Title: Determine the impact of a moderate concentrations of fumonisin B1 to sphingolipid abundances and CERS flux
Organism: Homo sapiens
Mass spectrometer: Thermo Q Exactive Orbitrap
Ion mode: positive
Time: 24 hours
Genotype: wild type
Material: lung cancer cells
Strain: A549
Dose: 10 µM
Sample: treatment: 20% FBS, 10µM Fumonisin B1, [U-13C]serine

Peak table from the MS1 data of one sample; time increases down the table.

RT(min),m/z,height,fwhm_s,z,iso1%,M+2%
14.39,983.806,2.3e5,27,1,69,-
14.39,854.701,1.9e5,10,1,48,-
14.40,558.559,1.3e5,6,-,-,-
14.43,1350.375,1.5e6,11,-,-,-
14.43,1354.373,1.2e6,11,1,55,28
14.44,664.651,1.3e5,6,1,45,-
14.44,979.854,1.0e6,33,-,-,-
14.44,942.756,2.6e5,15,-,-,-
14.45,852.683,1.3e5,14,-,-,-
14.46,830.701,7.5e5,10,-,-,-
14.46,1872.506,2.1e5,27,-,-,-
14.48,556.530,2.4e5,4,1,39,-
14.48,900.802,1.5e5,17,-,-,-
14.48,1446.953,1.3e5,5,1,58,-
14.49,843.732,1.5e6,9,1,67,-
14.49,651.648,1.3e6,5,-,-,-
14.49,768.708,1.1e6,10,1,42,15
14.49,831.704,4.1e5,11,-,-,-
14.49,922.727,4.0e5,9,1,55,-
14.49,865.714,3.5e5,9,1,64,-
14.49,918.756,3.3e5,48,1,65,-
14.49,616.630,3.0e5,6,1,47,-
14.49,1440.993,3.0e5,8,1,84,51
14.49,806.724,2.1e5,27,-,-,-
14.49,773.664,1.9e5,10,-,-,-
14.49,943.759,1.8e5,15,-,-,-
14.49,966.851,1.7e5,101,-,-,-
14.49,1869.508,1.7e5,31,1,110,-
14.49,1397.890,1.5e5,38,-,-,-
14.49,1419.922,1.3e5,10,1,39,-
14.49,780.760,1.3e5,31,-,-,-
14.50,672.627,1.3e6,6,1,68,-
14.50,1395.932,1.0e6,8,1,83,37
14.50,1373.950,5.5e5,8,1,89,41
14.50,867.721,4.8e5,8,1,44,-
14.50,690.608,2.3e5,6,-,-,-
14.50,688.601,1.7e5,5,1,55,-
14.50,614.624,1.4e5,7,-,-,-
14.51,656.583,7.1e5,8,-,-,-
14.51,1417.914,3.3e5,9,1,88,-
14.51,1393.986,2.4e5,8,-,-,-
14.51,908.712,2.0e5,8,1,54,-
14.51,1398.941,1.7e5,7,-,-,-
14.51,661.538,1.6e5,8,1,47,-
14.51,439.378,1.6e5,8,-,-,-
14.51,1873.504,1.3e5,17,-,-,-
14.52,856.716,3.0e5,9,1,59,-
14.53,657.586,3.8e5,7,1,22,-
14.53,1439.896,1.6e5,7,1,83,57
14.53,584.570,1.5e5,6,-,-,-
14.55,565.556,4.3e5,5,1,40,-
14.56,605.550,5.9e5,28,1,43,-
14.56,583.567,3.8e5,6,-,-,-
14.56,689.718,3.3e5,7,1,55,-
14.56,706.744,3.2e5,7,1,61,-
14.57,868.678,3.1e5,10,1,64,-
14.57,660.657,5.1e5,6,1,47,-
14.57,678.668,4.1e5,6,1,42,-
14.57,700.650,3.1e5,7,1,49,-
14.57,689.645,1.6e5,9,1,59,-
14.57,698.642,1.4e5,5,-,-,-
14.58,658.650,2.2e5,6,-,-,-
14.58,854.652,2.0e5,7,-,-,-
14.58,659.654,1.9e5,5,-,-,-
14.58,676.661,1.7e5,7,-,-,-
14.59,830.665,7.6e5,7,1,56,92
14.59,852.647,1.8e5,7,1,68,-
14.60,800.690,1.3e5,12,-,-,-
14.64,642.604,8.4e5,6,1,43,10
14.64,647.559,7.2e5,6,1,41,12
14.64,587.586,3.3e5,5,1,40,-
14.64,341.305,2.4e5,6,1,20,-
14.65,856.680,3.8e5,7,1,68,84
14.65,892.740,2.1e5,10,1,61,-
14.66,607.567,1.2e6,6,1,41,-
14.66,899.748,2.6e5,15,1,57,-
14.68,875.721,2.1e5,15,-,-,-
14.71,1399.966,6.6e5,8,1,87,49
14.71,894.693,7.6e5,16,1,58,-
14.71,1443.930,4.1e5,9,-,-,-
14.72,1465.912,2.2e5,8,1,81,-
14.73,1421.948,1.2e6,8,1,88,-
14.74,1444.933,3.7e5,9,1,52,-
14.74,980.771,1.3e5,13,1,78,-
14.78,968.772,4.4e5,48,-,-,-
14.78,1139.322,1.3e6,14,1,53,-
14.78,1005.868,4.8e5,70,-,-,-
14.78,885.779,4.1e5,24,1,19,-
14.78,1054.881,2.3e5,25,1,76,-
14.78,906.756,1.8e5,31,-,-,-
14.80,908.829,1.5e5,26,-,-,-
14.81,900.732,7.7e5,10,-,-,-
14.82,920.709,7.5e5,11,1,59,-
14.82,1137.322,3.0e5,15,-,-,-
14.82,2260.612,2.7e5,14,1,87,60
14.82,2257.613,1.9e5,9,1,159,-
14.82,634.585,1.6e5,8,-,-,-
14.83,1139.821,9.1e5,15,1,56,23
14.83,654.667,7.6e5,6,1,42,9
14.83,1137.823,6.7e5,15,2,168,-
